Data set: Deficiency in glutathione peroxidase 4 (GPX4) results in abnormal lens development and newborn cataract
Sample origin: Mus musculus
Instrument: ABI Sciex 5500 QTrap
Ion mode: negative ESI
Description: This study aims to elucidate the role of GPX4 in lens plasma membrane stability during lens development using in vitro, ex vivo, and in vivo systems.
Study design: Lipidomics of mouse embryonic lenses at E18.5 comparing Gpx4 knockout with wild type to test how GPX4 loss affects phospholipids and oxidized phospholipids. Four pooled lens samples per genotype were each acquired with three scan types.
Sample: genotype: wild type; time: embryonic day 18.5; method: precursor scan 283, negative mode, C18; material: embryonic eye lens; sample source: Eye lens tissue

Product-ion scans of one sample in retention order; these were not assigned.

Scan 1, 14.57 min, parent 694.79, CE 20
- 403.14, 28
- 428.93, 27
- 446.93, 38
- 450.91, 28
- 464.90, 34
- 467.00, 26
- 468.95, 30
- 470.90, 38
- 486.95, 26
- 489.01, 45
- 490.89, 61
- 510.90, 26
- 528.98, 35
- 530.83, 27
- 554.89, 26
- 568.88, 31
- 594.86, 28
- 614.87, 31
- 634.86, 44
- 654.85, 81
- 674.86, 57
- 694.88, 100

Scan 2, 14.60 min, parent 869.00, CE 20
- 315.00, 30
- 316.95, 39
- 376.94, 49
- 392.98, 39
- 434.94, 48
- 438.93, 31
- 496.96, 38
- 509.00, 30
- 556.88, 33
- 564.87, 37
- 584.86, 27
- 604.93, 26
- 644.93, 58
- 664.80, 30
- 684.88, 74
- 688.86, 54
- 704.90, 34
- 722.90, 27
- 728.87, 33
- 748.89, 46
- 848.83, 42
- 868.84, 100

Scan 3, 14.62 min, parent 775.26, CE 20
- 350.95, 13
- 424.94, 13
- 460.93, 14
- 476.95, 13
- 501.88, 14
- 510.88, 16
- 546.89, 14
- 550.87, 19
- 570.91, 19
- 574.96, 27
- 590.86, 20
- 604.90, 14
- 610.89, 14
- 630.91, 14
- 634.90, 21
- 654.87, 17
- 674.88, 17
- 694.87, 23
- 715.42, 100
- 715.99, 15
- 754.82, 25
- 775.14, 15

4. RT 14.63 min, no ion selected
- 478.43, 42
- 747.78, 38
- 773.08, 38
- 808.09, 33
- 833.00, 100

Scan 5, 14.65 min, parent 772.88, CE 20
- 224.15, 21
- 281.23, 100
- 281.50, 22
- 283.20, 43
- 309.27, 82
- 344.94, 36
- 411.00, 22
- 458.99, 19
- 514.92, 19
- 528.84, 18
- 548.92, 43
- 564.98, 21
- 588.91, 18
- 652.88, 38
- 672.81, 40
- 692.80, 34
- 712.89, 19
- 732.83, 18
- 752.87, 45
- 753.08, 23
- 772.50, 57
- 772.87, 51

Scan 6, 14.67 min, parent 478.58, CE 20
- 281.21, 11
- 309.02, 11
- 314.96, 20
- 315.23, 12
- 327.00, 10
- 328.95, 15
- 330.95, 15
- 332.99, 24
- 334.96, 21
- 338.86, 9
- 354.96, 19
- 358.93, 25
- 374.98, 10
- 378.98, 14
- 390.96, 13
- 394.93, 15
- 398.94, 31
- 410.90, 10
- 418.91, 33
- 438.95, 47
- 458.91, 54
- 478.90, 100

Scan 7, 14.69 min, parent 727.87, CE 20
- 281.23, 60
- 282.22, 32
- 402.05, 29
- 462.23, 55
- 463.20, 30
- 464.24, 31
- 480.90, 34
- 495.87, 24
- 501.94, 31
- 503.82, 57
- 541.85, 33
- 547.95, 26
- 583.98, 25
- 587.91, 31
- 599.90, 24
- 607.90, 28
- 627.89, 41
- 647.86, 35
- 667.90, 59
- 687.89, 43
- 707.93, 30
- 727.85, 100

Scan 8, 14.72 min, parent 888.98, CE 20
- 327.01, 37
- 400.96, 44
- 404.97, 46
- 412.83, 34
- 442.91, 37
- 456.88, 44
- 462.89, 37
- 484.94, 68
- 502.90, 39
- 516.85, 41
- 545.00, 76
- 558.91, 39
- 574.91, 44
- 616.81, 32
- 642.86, 85
- 696.91, 46
- 704.96, 39
- 722.92, 46
- 748.84, 76
- 808.86, 44
- 828.87, 32
- 888.80, 100

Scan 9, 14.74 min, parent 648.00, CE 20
- 321.10, 17
- 341.95, 15
- 366.03, 16
- 379.99, 23
- 383.95, 21
- 419.98, 32
- 436.01, 18
- 443.91, 35
- 460.04, 18
- 476.89, 34
- 481.96, 17
- 483.91, 17
- 487.94, 23
- 499.95, 35
- 507.96, 27
- 527.86, 23
- 547.90, 24
- 567.95, 27
- 587.91, 39
- 607.84, 30
- 627.96, 35
- 647.94, 100

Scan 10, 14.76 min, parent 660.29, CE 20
- 387.01, 22
- 392.94, 21
- 405.95, 24
- 410.00, 26
- 416.90, 25
- 451.97, 26
- 455.94, 39
- 485.91, 28
- 495.95, 33
- 497.01, 26
- 499.91, 31
- 512.19, 21
- 520.96, 25
- 539.92, 24
- 540.88, 22
- 559.91, 39
- 579.86, 30
- 599.90, 21
- 619.95, 31
- 639.91, 54
- 640.86, 34
- 659.90, 100

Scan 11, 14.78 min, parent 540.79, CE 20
- 306.97, 22
- 317.00, 25
- 325.02, 16
- 327.00, 17
- 334.95, 18
- 336.91, 32
- 349.02, 19
- 356.96, 19
- 376.98, 15
- 394.94, 22
- 396.94, 20
- 412.91, 19
- 416.93, 34
- 420.94, 23
- 440.91, 20
- 452.90, 16
- 460.93, 42
- 473.16, 20
- 480.90, 46
- 500.89, 31
- 520.86, 20
- 540.88, 100

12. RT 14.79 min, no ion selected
- 414.29, 11
- 476.00, 15
- 488.60, 22
- 591.88, 100
- 604.25, 56
- 692.86, 44
- 701.40, 22
- 717.36, 19
- 727.25, 30
- 746.00, 89
- 806.25, 37
- 833.06, 85

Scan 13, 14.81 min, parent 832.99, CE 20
- 255.22, 8
- 281.23, 65
- 283.23, 14
- 309.28, 85
- 310.28, 19
- 350.88, 5
- 360.92, 6
- 386.03, 7
- 426.99, 5
- 468.91, 5
- 501.05, 10
- 508.21, 33
- 509.25, 20
- 598.96, 7
- 602.81, 5
- 665.00, 10
- 673.00, 18
- 772.48, 100
- 773.10, 10
- 773.47, 33
- 812.84, 12
- 832.80, 11

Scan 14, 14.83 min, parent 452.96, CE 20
- 113.03, 8
- 241.07, 6
- 288.96, 5
- 305.02, 9
- 306.98, 11
- 324.94, 6
- 327.13, 10
- 329.01, 13
- 333.01, 10
- 339.20, 6
- 344.93, 5
- 348.92, 7
- 352.91, 10
- 362.96, 6
- 364.95, 7
- 373.01, 27
- 373.49, 5
- 392.91, 21
- 407.20, 100
- 412.91, 21
- 432.90, 25
- 452.99, 63

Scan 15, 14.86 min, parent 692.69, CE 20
- 400.99, 20
- 428.96, 24
- 448.95, 30
- 462.94, 26
- 466.89, 21
- 468.92, 34
- 488.92, 31
- 506.98, 23
- 508.90, 23
- 526.90, 20
- 528.90, 31
- 532.90, 23
- 548.90, 27
- 552.93, 27
- 572.99, 25
- 588.89, 23
- 592.89, 38
- 612.94, 24
- 632.89, 50
- 652.89, 59
- 672.89, 53
- 692.87, 100

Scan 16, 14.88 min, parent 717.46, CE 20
- 255.24, 21
- 317.00, 17
- 328.95, 12
- 331.17, 10
- 358.93, 11
- 388.19, 13
- 389.14, 16
- 412.91, 10
- 423.92, 10
- 432.93, 18
- 443.04, 17
- 450.90, 14
- 473.14, 15
- 477.91, 11
- 533.97, 15
- 576.89, 18
- 596.90, 18
- 597.92, 11
- 616.98, 19
- 676.86, 15
- 717.41, 100
- 717.75, 16

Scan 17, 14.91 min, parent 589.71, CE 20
- 363.95, 14
- 365.96, 19
- 381.94, 12
- 386.00, 19
- 401.95, 12
- 403.15, 12
- 403.94, 22
- 421.98, 16
- 423.92, 13
- 425.94, 12
- 443.94, 13
- 449.96, 23
- 469.92, 21
- 472.10, 16
- 485.90, 12
- 489.92, 32
- 509.96, 30
- 529.88, 34
- 549.91, 33
- 569.92, 41
- 589.35, 13
- 589.91, 100

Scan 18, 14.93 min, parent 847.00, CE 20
- 309.10, 43
- 315.35, 47
- 342.95, 48
- 348.96, 64
- 424.88, 45
- 462.93, 45
- 466.97, 71
- 492.90, 40
- 508.89, 62
- 538.90, 47
- 582.87, 84
- 602.89, 57
- 642.86, 72
- 646.90, 78
- 662.89, 41
- 706.87, 91
- 726.92, 47
- 746.99, 40
- 766.84, 62
- 786.83, 83
- 846.80, 100
- 847.00, 48

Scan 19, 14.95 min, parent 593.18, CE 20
- 321.02, 17
- 341.03, 19
- 348.95, 20
- 364.96, 15
- 366.97, 15
- 368.94, 39
- 388.96, 47
- 404.90, 17
- 408.95, 50
- 426.94, 16
- 428.91, 37
- 446.91, 16
- 448.97, 26
- 452.91, 26
- 472.90, 19
- 492.88, 23
- 512.94, 27
- 532.91, 52
- 552.88, 32
- 572.91, 39
- 592.88, 100
- 593.45, 29

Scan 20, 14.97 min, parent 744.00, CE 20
- 255.19, 42
- 281.26, 75
- 338.05, 25
- 370.01, 31
- 384.88, 31
- 399.90, 26
- 435.89, 28
- 470.90, 37
- 480.10, 64
- 492.06, 28
- 496.90, 22
- 539.84, 26
- 543.90, 22
- 577.94, 35
- 583.92, 26
- 594.85, 33
- 639.95, 22
- 643.81, 22
- 663.95, 100
- 684.00, 63
- 704.11, 54
- 743.82, 93

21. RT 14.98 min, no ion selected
- 406.00, 38
- 682.00, 100
- 767.00, 38
- 772.83, 43
- 833.36, 48

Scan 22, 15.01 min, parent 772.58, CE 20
- 281.21, 77
- 283.26, 25
- 309.24, 95
- 375.02, 15
- 378.94, 18
- 406.93, 17
- 446.91, 20
- 460.95, 15
- 508.23, 20
- 512.92, 19
- 515.89, 20
- 518.89, 31
- 523.92, 20
- 588.87, 21
- 628.88, 22
- 632.93, 19
- 672.91, 18
- 686.93, 23
- 732.85, 20
- 752.82, 20
- 772.45, 100
- 772.90, 81

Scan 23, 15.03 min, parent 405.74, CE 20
- 255.89, 5
- 262.04, 15
- 275.94, 13
- 285.98, 4
- 297.94, 7
- 299.90, 8
- 302.01, 8
- 305.99, 12
- 316.99, 6
- 318.02, 37
- 318.35, 4
- 319.99, 4
- 322.08, 11
- 325.96, 11
- 338.01, 9
- 346.01, 36
- 360.02, 34
- 361.95, 7
- 365.97, 24
- 385.96, 34
- 387.90, 5
- 405.96, 100

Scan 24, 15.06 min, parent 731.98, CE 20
- 367.96, 19
- 369.02, 13
- 387.09, 17
- 396.97, 14
- 410.04, 16
- 411.95, 21
- 429.99, 17
- 467.99, 15
- 469.98, 21
- 547.87, 15
- 566.04, 16
- 567.94, 14
- 587.86, 21
- 591.85, 14
- 625.89, 13
- 627.85, 13
- 631.87, 13
- 651.86, 22
- 671.91, 31
- 691.86, 16
- 711.91, 22
- 731.87, 100

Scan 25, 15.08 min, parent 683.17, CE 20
- 181.00, 22
- 350.95, 21
- 369.00, 22
- 378.94, 28
- 399.00, 34
- 403.03, 21
- 438.85, 33
- 446.94, 22
- 458.91, 45
- 478.87, 57
- 498.87, 26
- 502.86, 24
- 538.86, 30
- 542.91, 42
- 562.90, 40
- 582.89, 25
- 602.96, 25
- 622.92, 27
- 642.85, 25
- 662.86, 48
- 682.90, 100
- 683.19, 27

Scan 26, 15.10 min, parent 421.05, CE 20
- 227.10, 5
- 256.96, 6
- 276.95, 6
- 296.97, 7
- 300.96, 14
- 304.96, 8
- 312.99, 10
- 315.05, 8
- 317.00, 20
- 321.05, 18
- 332.93, 8
- 333.29, 5
- 335.00, 5
- 336.99, 10
- 340.96, 28
- 350.97, 6
- 352.98, 13
- 360.98, 43
- 373.00, 5
- 380.96, 31
- 400.94, 39
- 420.92, 100

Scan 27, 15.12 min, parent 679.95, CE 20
- 340.06, 33
- 388.16, 28
- 411.91, 47
- 415.92, 29
- 423.90, 43
- 424.92, 24
- 426.01, 26
- 429.03, 23
- 455.92, 54
- 475.91, 40
- 493.90, 39
- 495.93, 33
- 532.06, 27
- 536.05, 25
- 559.89, 43
- 579.97, 29
- 619.93, 61
- 636.03, 24
- 639.98, 41
- 659.89, 100
- 679.88, 100
- 680.13, 41

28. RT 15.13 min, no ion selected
- 406.50, 94
- 421.60, 41
- 446.29, 35
- 452.00, 47
- 690.50, 12
- 744.83, 53
- 806.55, 100
- 832.71, 82

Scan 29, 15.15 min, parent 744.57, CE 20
- 255.25, 47
- 281.23, 100
- 283.28, 14
- 384.91, 14
- 407.03, 13
- 410.98, 30
- 450.92, 16
- 464.93, 13
- 480.23, 21
- 496.87, 19
- 508.80, 19
- 514.88, 14
- 540.84, 30
- 560.90, 21
- 584.75, 18
- 600.93, 15
- 620.99, 18
- 664.91, 33
- 704.86, 23
- 724.82, 13
- 744.40, 47
- 744.85, 40

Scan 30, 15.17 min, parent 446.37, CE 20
- 302.99, 33
- 304.97, 22
- 310.98, 32
- 312.90, 20
- 317.92, 30
- 319.96, 23
- 322.10, 100
- 323.05, 89
- 325.98, 26
- 337.95, 26
- 342.92, 31
- 346.04, 38
- 357.98, 33
- 362.01, 22
- 365.96, 47
- 367.06, 47
- 385.98, 70
- 386.93, 27
- 405.90, 46
- 406.88, 32
- 425.96, 60
- 426.85, 48

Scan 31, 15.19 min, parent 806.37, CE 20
- 255.22, 48
- 281.28, 7
- 282.20, 17
- 283.31, 6
- 390.85, 4
- 440.88, 5
- 480.29, 15
- 482.24, 5
- 490.24, 4
- 494.45, 6
- 508.26, 55
- 508.76, 4
- 516.87, 4
- 561.98, 4
- 685.88, 5
- 745.76, 8
- 746.40, 100

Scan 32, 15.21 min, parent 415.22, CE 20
- 217.02, 5
- 219.09, 5
- 269.02, 9
- 271.00, 6
- 291.04, 9
- 306.95, 12
- 308.97, 8
- 311.06, 17
- 312.99, 4
- 314.96, 19
- 317.07, 10
- 326.01, 5
- 327.02, 10
- 328.99, 5
- 330.97, 9
- 334.96, 26
- 347.06, 9
- 354.96, 30
- 366.97, 6
- 374.97, 25
- 394.94, 46
- 414.95, 100

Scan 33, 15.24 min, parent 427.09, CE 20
- 168.98, 6
- 197.04, 7
- 282.95, 10
- 298.99, 10
- 300.97, 10
- 303.04, 15
- 307.04, 7
- 317.00, 6
- 318.97, 14
- 320.93, 11
- 322.98, 13
- 327.02, 22
- 338.94, 14
- 340.98, 19
- 342.94, 15
- 346.97, 31
- 359.02, 9
- 360.99, 6
- 366.96, 31
- 386.94, 46
- 406.94, 45
- 426.91, 100

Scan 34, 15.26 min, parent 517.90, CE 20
- 305.00, 10
- 311.02, 10
- 313.98, 11
- 320.12, 9
- 334.13, 23
- 340.04, 15
- 344.00, 10
- 351.90, 11
- 353.99, 19
- 357.95, 13
- 373.89, 14
- 377.95, 9
- 392.00, 14
- 393.95, 13
- 394.81, 11
- 417.95, 25
- 429.97, 12
- 437.93, 16
- 457.90, 12
- 477.92, 33
- 497.91, 34
- 517.92, 100

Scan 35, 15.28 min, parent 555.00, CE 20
- 303.01, 13
- 305.02, 15
- 327.07, 13
- 342.96, 15
- 347.03, 13
- 350.96, 20
- 367.00, 19
- 370.97, 28
- 373.04, 15
- 388.90, 23
- 390.95, 46
- 394.93, 13
- 406.93, 21
- 410.97, 32
- 426.89, 21
- 434.91, 28
- 454.90, 27
- 474.95, 22
- 494.91, 40
- 514.91, 51
- 534.90, 33
- 554.88, 100

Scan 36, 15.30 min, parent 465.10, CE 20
- 280.95, 6
- 298.97, 6
- 300.97, 39
- 317.02, 22
- 318.99, 13
- 321.02, 25
- 324.99, 8
- 337.01, 6
- 340.96, 25
- 344.97, 8
- 356.99, 10
- 359.03, 18
- 360.98, 14
- 364.99, 18
- 376.93, 7
- 378.90, 7
- 380.93, 8
- 384.95, 26
- 404.93, 34
- 424.92, 33
- 444.90, 27
- 464.91, 100

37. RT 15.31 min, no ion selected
- 427.40, 83
- 447.12, 33
- 828.60, 100
- 833.56, 72

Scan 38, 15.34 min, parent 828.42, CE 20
- 298.98, 36
- 305.24, 100
- 326.99, 43
- 334.97, 49
- 339.07, 36
- 348.91, 38
- 365.31, 57
- 376.88, 36
- 391.01, 49
- 422.00, 44
- 434.91, 40
- 548.89, 36
- 554.99, 50
- 564.90, 83
- 606.89, 55
- 624.90, 57
- 644.83, 48
- 648.86, 43
- 728.86, 63
- 768.39, 38
- 768.91, 80
- 828.78, 83

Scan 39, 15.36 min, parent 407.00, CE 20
- 171.08, 3
- 217.05, 4
- 235.00, 3
- 260.99, 3
- 298.94, 9
- 301.02, 6
- 302.99, 9
- 307.01, 8
- 316.97, 3
- 319.00, 12
- 320.99, 4
- 322.97, 3
- 326.95, 9
- 339.05, 6
- 342.88, 3
- 346.95, 14
- 360.96, 6
- 363.11, 4
- 366.94, 27
- 386.95, 15
- 387.24, 14
- 407.09, 100

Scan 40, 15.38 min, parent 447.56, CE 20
- 261.97, 8
- 283.07, 15
- 295.20, 6
- 303.97, 16
- 307.97, 10
- 316.05, 9
- 317.06, 12
- 319.09, 6
- 323.96, 7
- 329.98, 15
- 341.98, 14
- 343.91, 7
- 359.08, 27
- 360.00, 8
- 361.00, 7
- 367.99, 15
- 386.98, 9
- 387.94, 30
- 405.28, 11
- 407.94, 32
- 427.91, 17
- 447.94, 100

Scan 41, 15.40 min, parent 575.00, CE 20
- 330.99, 38
- 343.00, 36
- 351.00, 30
- 362.94, 27
- 368.91, 22
- 371.01, 44
- 379.03, 19
- 388.95, 20
- 390.93, 36
- 408.93, 20
- 410.92, 59
- 430.92, 43
- 434.91, 19
- 448.90, 21
- 450.96, 23
- 454.91, 41
- 474.92, 45
- 494.91, 33
- 514.92, 32
- 534.90, 45
- 554.86, 50
- 574.88, 100

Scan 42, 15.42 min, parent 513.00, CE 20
- 303.07, 14
- 305.00, 21
- 308.98, 28
- 327.25, 23
- 329.03, 19
- 333.02, 18
- 341.03, 27
- 347.05, 15
- 349.00, 31
- 364.91, 25
- 366.95, 28
- 369.04, 19
- 372.86, 27
- 384.87, 16
- 392.93, 29
- 409.00, 31
- 412.93, 29
- 432.91, 48
- 452.87, 45
- 472.94, 56
- 492.91, 69
- 512.91, 100

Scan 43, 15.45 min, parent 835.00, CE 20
- 311.25, 68
- 341.15, 32
- 361.06, 41
- 394.98, 62
- 400.92, 100
- 406.94, 38
- 465.05, 49
- 496.89, 73
- 518.86, 59
- 523.05, 41
- 570.93, 49
- 590.98, 49
- 624.85, 65
- 631.00, 54
- 674.85, 38
- 688.84, 41
- 694.84, 92
- 714.86, 57
- 734.87, 38
- 754.83, 57
- 775.65, 65
- 794.85, 43

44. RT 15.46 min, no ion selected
- 434.00, 50
- 444.00, 50
- 480.50, 38
- 500.00, 100
- 675.33, 75
- 835.25, 50

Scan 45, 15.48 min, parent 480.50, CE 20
- 307.01, 21
- 314.95, 19
- 316.96, 45
- 317.15, 21
- 322.99, 17
- 324.90, 24
- 333.08, 21
- 334.98, 25
- 336.95, 37
- 340.95, 28
- 353.08, 58
- 357.03, 74
- 361.00, 20
- 376.95, 47
- 380.91, 58
- 396.95, 22
- 400.90, 82
- 406.27, 40
- 420.89, 100
- 440.90, 78
- 460.89, 71
- 480.28, 31

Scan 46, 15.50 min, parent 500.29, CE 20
- 311.93, 9
- 316.98, 12
- 328.00, 9
- 331.00, 9
- 334.00, 13
- 336.02, 19
- 340.04, 8
- 351.96, 13
- 355.98, 14
- 356.97, 16
- 359.95, 13
- 372.00, 9
- 375.99, 10
- 380.01, 19
- 399.92, 25
- 411.90, 10
- 419.96, 33
- 439.92, 28
- 459.92, 25
- 479.95, 24
- 480.90, 13
- 499.92, 100

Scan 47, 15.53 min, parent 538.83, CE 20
- 307.02, 14
- 315.03, 14
- 325.05, 12
- 335.01, 14
- 343.01, 12
- 354.98, 21
- 364.95, 13
- 374.96, 19
- 392.93, 16
- 394.99, 20
- 398.95, 16
- 414.93, 18
- 418.92, 16
- 432.92, 13
- 434.96, 12
- 438.90, 27
- 458.89, 23
- 478.92, 38
- 490.96, 16
- 498.93, 31
- 518.91, 39
- 538.93, 100

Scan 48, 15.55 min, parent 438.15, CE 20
- 248.98, 9
- 265.16, 22
- 309.96, 12
- 314.05, 17
- 317.92, 24
- 329.97, 12
- 330.52, 9
- 333.95, 12
- 336.01, 13
- 337.91, 42
- 350.98, 11
- 354.99, 14
- 357.94, 52
- 359.91, 12
- 369.10, 13
- 373.99, 12
- 377.97, 63
- 397.97, 43
- 418.00, 70
- 437.90, 100
- 438.10, 65
- 438.42, 32

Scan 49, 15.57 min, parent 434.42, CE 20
- 215.13, 28
- 306.98, 38
- 308.02, 21
- 308.98, 17
- 310.95, 46
- 311.31, 26
- 315.00, 33
- 326.88, 20
- 328.96, 19
- 333.94, 18
- 334.94, 33
- 349.95, 21
- 351.11, 33
- 353.99, 19
- 354.94, 67
- 373.94, 35
- 374.92, 58
- 393.97, 18
- 394.91, 100
- 414.01, 30
- 414.88, 80
- 434.15, 31

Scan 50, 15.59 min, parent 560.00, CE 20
- 304.94, 13
- 328.00, 15
- 351.98, 12
- 353.96, 13
- 355.90, 12
- 359.95, 15
- 365.96, 24
- 371.93, 13
- 375.96, 14
- 391.95, 15
- 395.91, 16
- 399.97, 11
- 411.93, 16
- 423.96, 18
- 435.94, 19
- 439.93, 19
- 459.91, 21
- 471.97, 11
- 499.88, 43
- 519.92, 18
- 539.91, 40
- 559.90, 100

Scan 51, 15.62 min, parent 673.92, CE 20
- 316.96, 19
- 361.99, 17
- 404.00, 16
- 409.91, 13
- 429.95, 18
- 453.00, 16
- 473.19, 17
- 473.88, 13
- 477.94, 13
- 485.87, 17
- 489.96, 25
- 513.90, 16
- 533.88, 15
- 549.91, 14
- 553.99, 22
- 573.92, 15
- 589.90, 14
- 593.92, 31
- 613.88, 32
- 633.90, 31
- 653.86, 32
- 673.92, 100

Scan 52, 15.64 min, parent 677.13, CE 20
- 359.07, 56
- 375.16, 41
- 396.90, 50
- 408.92, 31
- 428.92, 52
- 446.98, 29
- 450.83, 32
- 468.92, 28
- 470.95, 31
- 472.98, 47
- 492.93, 54
- 512.95, 47
- 516.90, 30
- 532.89, 31
- 536.92, 41
- 576.94, 30
- 596.95, 41
- 616.90, 63
- 617.47, 36
- 636.91, 58
- 656.89, 73
- 676.87, 100

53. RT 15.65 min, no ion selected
- 406.70, 100
- 415.57, 13
- 774.00, 23
- 833.67, 18

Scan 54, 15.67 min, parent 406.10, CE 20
- 190.02, 5
- 199.99, 6
- 239.03, 5
- 242.94, 5
- 261.95, 5
- 298.09, 9
- 300.02, 7
- 302.14, 5
- 306.02, 21
- 317.01, 12
- 317.97, 32
- 321.99, 7
- 325.96, 12
- 326.55, 5
- 327.97, 6
- 345.98, 39
- 360.05, 40
- 365.98, 41
- 385.96, 35
- 388.25, 11
- 405.96, 100
- 406.49, 10

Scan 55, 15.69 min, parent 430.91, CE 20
- 284.97, 6
- 298.95, 7
- 302.98, 12
- 305.04, 14
- 307.04, 29
- 311.01, 6
- 317.00, 7
- 320.89, 7
- 323.00, 7
- 325.00, 6
- 326.97, 16
- 330.99, 23
- 342.95, 11
- 344.99, 5
- 346.96, 18
- 350.95, 37
- 362.92, 9
- 370.95, 32
- 383.02, 7
- 390.92, 54
- 410.89, 36
- 430.93, 100

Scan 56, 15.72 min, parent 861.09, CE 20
- 310.35, 25
- 337.34, 36
- 388.95, 21
- 404.98, 23
- 438.90, 27
- 442.97, 21
- 460.94, 23
- 479.00, 23
- 516.96, 27
- 540.94, 22
- 542.93, 27
- 556.98, 44
- 580.88, 36
- 590.89, 27
- 602.05, 23
- 616.86, 23
- 656.81, 31
- 700.90, 26
- 800.51, 100
- 801.48, 81
- 840.83, 23
- 860.86, 69

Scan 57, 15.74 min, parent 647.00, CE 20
- 323.04, 21
- 347.01, 24
- 374.94, 41
- 382.93, 22
- 386.96, 21
- 402.94, 35
- 408.93, 21
- 422.94, 36
- 442.89, 32
- 451.00, 33
- 462.95, 41
- 474.16, 30
- 480.89, 21
- 486.84, 21
- 526.88, 34
- 546.93, 33
- 560.99, 22
- 566.91, 41
- 586.89, 29
- 606.91, 31
- 626.93, 44
- 646.91, 100

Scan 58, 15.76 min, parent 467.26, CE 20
- 113.27, 7
- 302.97, 11
- 313.01, 8
- 318.93, 6
- 320.99, 8
- 323.00, 19
- 334.97, 9
- 338.97, 9
- 340.99, 8
- 342.95, 16
- 347.02, 8
- 359.02, 7
- 360.96, 11
- 362.95, 8
- 366.94, 10
- 386.99, 21
- 406.93, 16
- 407.41, 7
- 426.93, 16
- 446.92, 14
- 447.11, 7
- 466.98, 100

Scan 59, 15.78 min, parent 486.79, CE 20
- 298.97, 9
- 302.98, 29
- 305.01, 7
- 315.03, 8
- 319.03, 9
- 323.01, 40
- 339.02, 12
- 340.99, 14
- 342.97, 38
- 350.95, 8
- 360.91, 9
- 362.97, 24
- 366.94, 15
- 378.95, 10
- 380.94, 9
- 382.96, 10
- 386.97, 23
- 406.92, 30
- 426.93, 45
- 446.93, 38
- 466.89, 47
- 486.92, 100

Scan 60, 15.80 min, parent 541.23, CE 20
- 300.99, 17
- 315.00, 18
- 316.98, 19
- 329.00, 15
- 349.08, 13
- 354.98, 25
- 356.94, 14
- 374.95, 27
- 376.95, 16
- 392.93, 16
- 394.97, 14
- 400.90, 14
- 414.96, 35
- 420.90, 17
- 432.92, 14
- 456.99, 22
- 460.85, 13
- 473.18, 14
- 480.94, 43
- 501.05, 29
- 520.87, 36
- 540.92, 100
